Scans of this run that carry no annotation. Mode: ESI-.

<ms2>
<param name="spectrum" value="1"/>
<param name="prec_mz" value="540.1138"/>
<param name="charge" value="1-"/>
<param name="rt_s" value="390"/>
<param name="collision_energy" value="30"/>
<Mz>51.0576 66.0870 92.0818 134.0234 164.0346 522.0387</Mz>
<abundance>11.2 12.4 14.3 33.8 100.0 14.7</abundance>
</ms2>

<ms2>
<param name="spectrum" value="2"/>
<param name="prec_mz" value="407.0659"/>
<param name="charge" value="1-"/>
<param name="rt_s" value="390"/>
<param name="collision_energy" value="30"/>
<Mz>165.0549 245.0128 246.0164 407.0648</Mz>
<abundance>11.5 100.0 3.3 13.5</abundance>
</ms2>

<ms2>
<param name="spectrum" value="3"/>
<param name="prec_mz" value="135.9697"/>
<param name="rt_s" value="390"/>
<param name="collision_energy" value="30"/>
<Mz>65.0129 80.9636 92.0240 92.0493 93.0331 94.0282 99.9245 108.0440 109.0029 135.9697</Mz>
<abundance>5.8 2.6 100.0 13.3 90.3 2.1 11.1 8.1 9.4 43.8</abundance>
</ms2>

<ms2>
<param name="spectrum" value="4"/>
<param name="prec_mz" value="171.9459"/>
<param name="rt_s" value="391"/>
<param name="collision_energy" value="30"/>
<Mz>74.0233 79.9559 93.0332 99.9244 111.0799 115.9193 130.0863 154.9466 171.9462</Mz>
<abundance>10.5 15.7 100.0 13.1 3.6 31.2 7.0 16.1 31.8</abundance>
</ms2>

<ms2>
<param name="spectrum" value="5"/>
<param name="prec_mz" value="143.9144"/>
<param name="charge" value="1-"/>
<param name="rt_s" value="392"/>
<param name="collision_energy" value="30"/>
<Mz>74.0233 83.0486 99.9243 100.0753 100.9244 101.0594 115.9194 143.9145</Mz>
<abundance>2.4 2.3 100.0 4.8 8.6 2.6 2.0 18.2</abundance>
</ms2>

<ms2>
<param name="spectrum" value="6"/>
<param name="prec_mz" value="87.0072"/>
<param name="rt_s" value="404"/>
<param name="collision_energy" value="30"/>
<Mz>59.0122 59.9835 87.0072</Mz>
<abundance>5.7 3.6 100.0</abundance>
</ms2>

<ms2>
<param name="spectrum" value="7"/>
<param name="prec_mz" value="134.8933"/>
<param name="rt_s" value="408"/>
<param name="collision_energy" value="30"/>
<Mz>65.0128 75.0071 92.0239 99.9240 107.0348 134.8934</Mz>
<abundance>1.7 1.5 67.9 2.2 3.4 100.0</abundance>
</ms2>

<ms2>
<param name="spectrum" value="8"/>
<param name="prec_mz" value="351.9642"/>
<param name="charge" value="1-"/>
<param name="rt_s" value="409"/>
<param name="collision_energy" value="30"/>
<Mz>320.9206 321.9175 322.9191 351.9648</Mz>
<abundance>13.1 90.5 3.1 100.0</abundance>
</ms2>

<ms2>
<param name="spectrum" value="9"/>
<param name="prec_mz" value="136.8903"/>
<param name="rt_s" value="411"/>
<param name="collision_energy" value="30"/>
<Mz>92.0489 93.0331 93.0440 94.0281 99.9244 108.0441 109.0030 136.8905</Mz>
<abundance>5.4 100.0 14.4 9.6 2.0 5.0 15.0 96.9</abundance>
</ms2>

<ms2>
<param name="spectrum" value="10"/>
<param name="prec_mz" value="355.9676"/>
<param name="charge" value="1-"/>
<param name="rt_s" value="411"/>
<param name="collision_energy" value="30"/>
<Mz>121.0281 181.9760 325.9207 355.9678</Mz>
<abundance>4.8 2.9 84.3 100.0</abundance>
</ms2>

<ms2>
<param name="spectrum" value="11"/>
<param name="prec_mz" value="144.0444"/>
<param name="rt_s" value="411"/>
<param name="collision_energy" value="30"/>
<Mz>74.0229 83.0485 99.9243 100.0754 100.9244 101.0590 102.0544 115.9192 144.0444</Mz>
<abundance>2.9 2.8 100.0 4.1 11.4 2.6 2.5 4.1 28.9</abundance>
</ms2>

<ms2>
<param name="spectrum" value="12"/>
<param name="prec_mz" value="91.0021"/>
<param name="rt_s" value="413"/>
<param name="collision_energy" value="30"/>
<Mz>54.8304 72.6159</Mz>
<abundance>72.3 100.0</abundance>
</ms2>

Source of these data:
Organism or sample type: Mus musculus
MS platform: Thermo Q Exactive Orbitrap
Preparation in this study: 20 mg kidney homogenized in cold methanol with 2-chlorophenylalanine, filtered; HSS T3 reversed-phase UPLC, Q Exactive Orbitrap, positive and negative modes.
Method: negative mode
Material: kidney
Strain: C57BL/6
Time: day 21 after surgery
Treatment: unilateral ischemia-reperfusion (UIR)
Title: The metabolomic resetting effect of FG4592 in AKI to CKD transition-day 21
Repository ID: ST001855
